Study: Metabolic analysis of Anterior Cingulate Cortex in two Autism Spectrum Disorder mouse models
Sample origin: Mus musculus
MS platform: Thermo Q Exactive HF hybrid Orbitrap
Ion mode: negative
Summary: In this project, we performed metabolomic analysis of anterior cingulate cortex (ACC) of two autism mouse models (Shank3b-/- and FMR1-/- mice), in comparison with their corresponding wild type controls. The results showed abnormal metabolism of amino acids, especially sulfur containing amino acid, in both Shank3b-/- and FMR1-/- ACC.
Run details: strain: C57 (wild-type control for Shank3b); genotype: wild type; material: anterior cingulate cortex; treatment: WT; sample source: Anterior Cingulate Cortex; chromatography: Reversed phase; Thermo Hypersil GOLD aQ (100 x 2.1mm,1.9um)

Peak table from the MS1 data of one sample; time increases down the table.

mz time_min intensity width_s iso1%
236.0428 5.83 2.1e5 2 -
390.1350 5.84 1.9e5 5 18
116.9071 5.84 1.7e5 2 -
220.0656 5.85 1.3e5 5 -
116.9059 5.87 2.0e5 3 -
332.1262 5.89 1.2e5 4 -
235.9049 5.92 1.8e5 4 -
235.0412 5.92 1.6e5 4 -
203.0236 5.95 1.3e5 378 -
236.0357 5.96 1.8e5 2 -
116.9062 5.97 1.9e5 5 -
328.0461 5.97 1.3e5 4 -
121.0299 5.98 8.1e5 18 -
235.9053 5.99 2.1e5 2 -
326.1114 6.00 1.5e5 5 -
134.0477 6.00 3.3e5 6 -
266.0900 6.01 1.3e5 4 -
116.9066 6.03 1.8e5 4 -
235.9091 6.03 2.6e5 16 -
236.0358 6.03 1.8e5 4 -
234.9121 6.03 1.6e5 10 -
115.9238 6.03 1.1e5 2 -
235.0376 6.03 1.1e5 4 -
116.9512 6.04 1.9e5 3 -
236.0392 6.04 2.6e5 2 -
116.9222 6.09 7.4e5 1 -
232.9760 6.09 5.4e5 200 -
236.0418 6.11 2.6e5 5 -
116.0510 6.12 5.4e5 2 -
116.9519 6.12 2.0e5 5 -
235.9126 6.13 1.5e5 2 -
172.9918 6.13 1.4e5 5 -
142.0667 6.14 3.1e5 6 -
285.0863 6.14 1.1e5 6 -
116.0510 6.15 8.6e5 4 8
380.0431 6.15 3.9e5 6 22
236.0368 6.15 1.9e5 2 -
116.9053 6.15 1.9e5 1 -
234.9092 6.15 1.4e5 1 -
235.0386 6.15 1.2e5 2 -
379.0454 6.16 2.2e5 6 -
319.0243 6.16 1.5e5 6 -
320.0216 6.17 1.2e5 6 -
112.0520 6.17 5.1e5 38 -
116.9517 6.17 2.2e5 2 12
121.0299 6.18 7.9e5 14 -
236.0410 6.18 2.6e5 6 -
235.9050 6.18 1.9e5 4 -
235.0420 6.18 1.6e5 11 -
115.9435 6.18 1.2e5 9 -
403.5565 6.19 2.0e5 4 37
115.8980 6.22 1.1e5 6 -
116.9525 6.23 1.8e5 2 -
116.9063 6.25 2.0e5 6 -
234.9122 6.25 1.6e5 3 -
235.9058 6.26 2.0e5 1 -
317.0920 6.26 1.3e5 3 -
396.1277 6.27 1.1e5 4 -
235.9111 6.28 2.3e5 2 -
116.9069 6.28 1.8e5 2 -
234.9136 6.28 1.4e5 2 -
137.0249 6.28 1.7e5 7 -
116.9325 6.29 1.5e5 5 -
404.1507 6.30 2.0e5 4 -
236.0396 6.30 2.7e5 5 -
116.9515 6.30 2.0e5 8 -
115.9436 6.30 1.2e5 13 -
235.9058 6.33 2.3e5 3 -
234.9084 6.33 1.4e5 3 -
121.0299 6.34 7.7e5 2 -
101.0612 6.34 5.6e5 211 -
174.9345 6.34 3.2e5 398 -
236.0432 6.34 1.7e5 4 -
235.9120 6.34 1.9e5 1 -
116.9072 6.34 1.5e5 1 -
116.9056 6.37 1.9e5 3 -
234.9079 6.38 1.1e5 2 -
236.0363 6.38 2.0e5 3 -
235.9053 6.39 1.9e5 2 -
686.1435 6.39 1.1e5 3 -
115.8992 6.42 1.2e5 6 -
116.9066 6.44 1.9e5 6 -
115.9230 6.45 1.5e5 2 -
121.0299 6.46 7.8e5 2 -
236.0417 6.46 2.5e5 5 -
236.0388 6.49 2.6e5 3 -
235.9124 6.49 1.7e5 3 13
235.0378 6.52 1.1e5 2 -
116.9056 6.52 1.9e5 4 12
100.9340 6.53 6.1e5 59 -
115.8981 6.53 1.2e5 4 -
186.1140 6.54 9.3e5 4 11
234.9898 6.54 1.3e5 50 -
121.0299 6.55 7.8e5 11 -
236.0398 6.56 2.5e5 8 -
116.9513 6.56 2.0e5 4 -
235.0416 6.56 1.5e5 8 -
582.1923 6.59 1.3e5 4 28
236.0433 6.60 1.6e5 3 -
234.9075 6.60 1.1e5 8 -
235.9049 6.61 1.8e5 8 -
403.1794 6.63 3.8e5 5 44
807.3666 6.63 1.8e5 4 47
467.2088 6.63 1.0e5 4 -
115.9433 6.64 1.3e5 4 -
257.2399 6.64 1.1e5 485 -
121.0299 6.66 7.2e5 3 -
100.9339 6.68 5.9e5 6 -
235.9089 6.68 2.3e5 4 -
116.9063 6.68 1.9e5 3 -
234.9109 6.68 1.4e5 2 -
115.8988 6.68 1.3e5 3 -
116.9070 6.70 1.6e5 2 -
234.9139 6.70 1.2e5 1 -
260.1872 6.70 1.1e5 23 -
116.9524 6.70 1.8e5 3 -
115.9443 6.70 1.3e5 3 -
116.9325 6.72 1.8e5 7 -
121.0299 6.74 7.1e5 4 -
235.9054 6.74 1.7e5 3 18
115.9431 6.74 1.2e5 1 -
236.0403 6.74 2.2e5 1 -
116.9513 6.75 1.8e5 3 -
115.9243 6.75 1.3e5 3 -
235.9118 6.75 1.7e5 1 -
116.9072 6.75 1.4e5 1 -
236.0355 6.77 1.2e5 2 -
236.0423 6.79 2.0e5 6 -
235.0383 6.80 1.4e5 3 -
121.0299 6.81 7.4e5 39 -
171.0127 6.81 2.7e5 4 -
116.9057 6.81 2.0e5 2 -
115.8981 6.81 1.4e5 2 -
826.2688 6.82 1.2e5 5 -
116.9520 6.84 1.9e5 3 -
115.9438 6.84 1.4e5 3 -
692.3395 6.84 1.1e5 5 -
116.9067 6.85 1.9e5 2 -
235.9057 6.87 1.7e5 4 -
116.9335 6.87 1.6e5 32 -
236.0377 6.87 2.2e5 5 -
235.0394 6.87 1.3e5 6 -
234.9900 6.91 1.1e5 13 -
234.9118 6.91 1.3e5 10 -
116.9056 6.94 1.9e5 5 -
115.8983 6.94 1.4e5 8 -
248.0794 6.94 1.1e5 4 -
134.0477 6.94 1.9e5 5 -
116.9524 6.97 1.8e5 2 -
115.9443 6.97 1.4e5 2 -
185.1551 6.97 1.2e5 654 -
116.9062 6.98 1.9e5 4 -
399.2369 6.98 2.8e5 4 -
235.9057 6.99 1.9e5 2 -
236.0409 7.01 2.1e5 2 -
235.0429 7.01 1.3e5 4 -
234.9110 7.01 1.4e5 8 -
115.8995 7.01 1.1e5 2 -
116.9067 7.02 1.8e5 2 -
236.0367 7.03 1.8e5 2 -
116.9507 7.03 1.7e5 2 -
115.9426 7.03 1.3e5 2 -
235.0384 7.03 1.2e5 2 -
129.0562 7.04 6.1e5 144 -
116.9058 7.04 1.8e5 2 -
236.0428 7.05 1.7e5 2 -
116.9528 7.05 1.4e5 2 -
235.0446 7.05 1.0e5 2 -
116.9058 7.07 1.8e5 6 -
115.8983 7.07 1.5e5 10 -
116.9510 7.08 1.8e5 3 -
115.9431 7.08 1.4e5 5 -
116.9311 7.10 1.5e5 5 -
116.9334 7.10 1.1e5 23 -
784.1523 7.12 1.0e6 4 30
391.5722 7.13 2.2e5 4 34
236.0425 7.13 1.8e5 1 -
235.0442 7.13 1.1e5 1 -
115.9233 7.13 1.5e5 5 -
159.1031 7.14 3.3e5 5 -
116.9523 7.15 1.8e5 5 -
235.9121 7.15 1.6e5 4 -
115.9445 7.15 1.4e5 5 -
419.7084 7.15 1.3e5 3 50
235.9052 7.17 1.4e5 1 -
116.9062 7.19 1.9e5 7 -
236.0429 7.19 1.7e5 3 -
201.1137 7.21 1.9e5 6 -
116.9510 7.22 1.7e5 2 -
115.9429 7.22 1.4e5 2 -
116.9071 7.23 1.5e5 1 -
115.8996 7.23 1.1e5 1 -
235.0404 7.24 1.3e5 9 -
235.9055 7.25 1.7e5 2 -
234.9080 7.25 1.1e5 4 -
116.9527 7.26 1.5e5 2 -
115.9446 7.26 1.3e5 2 -
235.9126 7.29 1.4e5 5 -
116.9512 7.29 1.8e5 5 -
323.0893 7.31 1.7e5 4 16
236.0365 7.33 1.6e5 2 -
115.8980 7.33 1.6e5 4 -
100.9340 7.34 7.6e5 43 -
234.9878 7.34 1.1e5 15 -
115.9443 7.38 1.5e5 6 -
236.0404 7.38 2.0e5 4 -
116.9525 7.38 1.6e5 6 -
235.0423 7.38 1.2e5 3 -
234.9086 7.39 1.1e5 2 -
235.9110 7.40 1.8e5 1 -
116.9059 7.41 1.7e5 6 -
236.0433 7.41 1.3e5 2 -
135.0456 7.42 2.2e5 8 -
236.0366 7.43 1.6e5 3 -
255.2278 7.44 1.4e5 4 -
235.0393 7.44 1.2e5 3 -
269.2492 7.45 2.2e5 694 -
235.9079 7.45 2.0e5 11 -
115.8982 7.45 1.6e5 12 -
234.9113 7.47 1.3e5 6 -
100.9340 7.49 6.9e5 6 -
116.9073 7.49 1.5e5 2 -
115.8997 7.49 1.3e5 2 -
236.0384 7.50 2.1e5 3 -
235.0400 7.50 1.3e5 3 -
455.0987 7.52 1.0e5 4 21
234.9096 7.53 1.3e5 7 -
235.9072 7.53 2.0e5 5 -
235.9856 7.53 1.4e5 30 19
100.9339 7.56 6.8e5 3 -
160.9391 7.56 1.8e5 2 -
115.9233 7.56 1.3e5 4 -
235.9880 7.56 1.7e5 31 -
234.9887 7.56 1.0e5 15 -
236.0422 7.59 1.8e5 2 -
116.9526 7.59 1.4e5 2 -
115.9445 7.59 1.3e5 2 -
235.9116 7.59 1.5e5 2 -
116.9071 7.59 1.3e5 2 -
115.8995 7.59 1.1e5 2 -
235.9075 7.63 2.0e5 8 -
234.9102 7.63 1.2e5 6 -
115.9431 7.65 1.6e5 7 -
235.0400 7.65 1.3e5 16 -
862.2802 7.65 1.4e5 5 85
202.1089 7.66 3.4e5 4 10
236.0436 7.66 1.3e5 1 -
121.0299 7.68 6.9e5 9 -
235.9118 7.68 1.6e5 6 -
183.0052 7.68 1.8e5 5 -
116.9530 7.68 1.1e5 2 -
115.9449 7.68 1.1e5 1 -
115.8994 7.69 1.6e5 8 -
235.9045 7.70 1.2e5 2 -
255.2278 7.72 1.5e5 2 -
115.9440 7.75 1.6e5 1 -
116.9517 7.77 1.6e5 4 -
1184.0357 7.78 3.0e5 5 -
1183.7855 7.78 2.8e5 4 44
283.2574 7.78 1.1e5 2 -
237.9781 7.78 1.4e5 41 -
234.9094 7.78 1.2e5 7 -
235.9630 7.78 1.1e5 3 -
1183.5346 7.79 1.5e5 3 -
236.0433 7.79 1.4e5 1 -
1184.2861 7.79 3.3e5 4 12
1184.5367 7.79 2.2e5 4 -
235.9117 7.81 1.7e5 5 -
235.9867 7.81 1.6e5 11 -
116.9523 7.83 1.5e5 1 -
116.9067 7.84 1.6e5 4 -
235.9068 7.85 2.0e5 6 -
236.0412 7.87 2.0e5 3 -
236.0375 7.87 1.8e5 2 -
235.9090 7.91 1.9e5 2 -
234.9116 7.91 1.2e5 3 -
116.9321 7.92 1.5e5 5 -
115.9240 7.92 1.4e5 4 -
115.9442 7.93 1.7e5 5 -
116.9524 7.93 1.6e5 5 -
599.2879 7.95 4.0e5 4 54
236.0367 7.96 1.6e5 2 -
115.9426 7.96 1.5e5 2 -
116.9507 7.96 1.5e5 2 -
115.8984 7.98 1.8e5 6 -
116.9058 7.98 1.7e5 11 -
236.0426 7.99 1.6e5 3 -
200.1296 8.01 1.4e5 4 -
115.9443 8.01 1.8e5 3 -
116.9526 8.01 1.6e5 3 -
100.9340 8.02 8.5e5 40 -
115.8976 8.03 1.7e5 4 13
236.0363 8.05 1.4e5 3 -
235.9881 8.05 1.5e5 23 -
943.7504 8.05 1.1e5 5 54
944.0843 8.06 1.6e5 4 87
236.0933 8.07 3.4e5 4 14
236.0395 8.07 2.0e5 10 -
115.9433 8.07 1.8e5 5 -
116.9514 8.08 1.6e5 5 -
116.9327 8.09 1.4e5 8 -
115.9249 8.09 1.2e5 9 -
234.9880 8.09 1.1e5 12 -
134.0477 8.10 1.4e5 6 -
121.0299 8.12 7.0e5 24 -
506.2631 8.13 1.1e5 5 -
773.4078 8.14 1.0e5 8 91
235.0384 8.14 1.2e5 2 -
236.0358 8.15 1.3e5 4 -
234.9141 8.16 1.0e5 7 -
145.0875 8.16 1.4e5 9 -
168.1034 8.18 1.3e5 4 -
1244.5668 8.19 1.0e5 4 -
115.0768 8.20 5.8e5 8 7
116.9051 8.20 1.5e5 6 -
116.9335 8.20 1.1e5 11 -
115.8978 8.21 1.8e5 6 -
375.1318 8.22 2.1e5 5 21
1259.0399 8.22 1.0e5 2 -
255.0894 8.24 2.8e5 5 -
236.0422 8.24 1.9e5 5 -
116.9062 8.24 1.7e5 13 -
235.0439 8.25 1.1e5 5 -
115.9162 8.25 1.0e5 2 -
115.8984 8.27 1.9e5 7 -
234.9114 8.27 1.2e5 6 -
564.2848 8.28 4.6e5 4 59
115.9427 8.28 1.7e5 3 -
235.9053 8.28 1.4e5 1 -
116.9525 8.28 1.6e5 8 -
235.9629 8.29 1.0e5 6 -
1243.8196 8.30 2.1e5 4 -
283.2575 8.30 1.2e5 3 -
710.8953 8.30 1.1e5 4 -
1258.3007 8.30 1.0e5 4 59
1244.0705 8.31 4.3e5 4 112
710.4660 8.31 1.2e5 4 -
1244.8224 8.31 3.3e5 4 -
710.6094 8.31 1.5e5 2 -
1244.3216 8.31 4.9e5 4 27
710.7524 8.31 1.1e5 4 -
1258.8020 8.31 1.0e5 3 -
236.0367 8.32 1.6e5 2 -
151.0405 8.32 1.1e5 15 -
115.9442 8.33 1.9e5 3 -
236.0413 8.33 1.8e5 2 -
116.9523 8.33 1.6e5 3 -
460.1772 8.34 1.1e5 10 -
1115.5538 8.35 1.1e5 4 31
235.9869 8.36 1.3e5 11 -
235.0430 8.36 1.2e5 2 -
159.1031 8.38 1.2e5 7 -
236.0427 8.39 1.4e5 4 -
115.8986 8.41 2.0e5 11 -
235.9878 8.43 1.5e5 10 -
1243.8215 8.43 1.4e5 3 -
236.0391 8.44 1.8e5 3 -
235.9123 8.44 1.1e5 2 -
516.2687 8.44 1.7e5 4 22
235.0417 8.45 1.2e5 2 -
160.9392 8.46 2.0e5 2 -
115.9235 8.46 1.6e5 4 -
116.9071 8.46 1.4e5 2 -
115.8991 8.46 1.8e5 2 -
100.9340 8.48 9.2e5 23 -
235.9121 8.50 1.3e5 2 -
116.9511 8.51 1.7e5 13 -
115.8979 8.53 2.0e5 4 14
235.9080 8.53 1.8e5 3 -
116.9054 8.53 1.6e5 4 -
115.9430 8.54 2.0e5 13 -
235.0403 8.55 1.4e5 9 -
235.9052 8.55 1.3e5 4 -
115.9162 8.55 1.0e5 4 -
121.0300 8.56 6.2e5 241 -
235.9871 8.56 1.3e5 6 -
183.1031 8.57 1.1e5 8 -
115.8995 8.58 1.8e5 5 -
236.0390 8.58 1.9e5 4 22
115.9433 8.59 2.1e5 12 -
116.9514 8.59 1.6e5 12 -
171.1032 8.60 6.9e5 620 -
115.8980 8.61 2.0e5 3 -
236.0365 8.61 1.4e5 1 -
235.9880 8.62 1.3e5 6 -
116.9067 8.62 1.6e5 1 -
173.1188 8.63 2.9e5 5 -
115.8997 8.65 1.6e5 4 -
236.0429 8.65 1.5e5 4 -
235.9119 8.65 1.4e5 5 -
1245.6056 8.66 2.3e5 3 22
1245.3555 8.66 1.4e5 3 111
1246.1064 8.66 1.3e5 3 -
235.9079 8.67 1.8e5 9 -
236.0392 8.68 1.8e5 7 18
116.9072 8.68 1.3e5 5 -
235.9047 8.70 1.1e5 4 -
215.1294 8.70 4.2e5 5 13
236.0363 8.70 1.5e5 5 -
237.9781 8.70 1.3e5 49 -
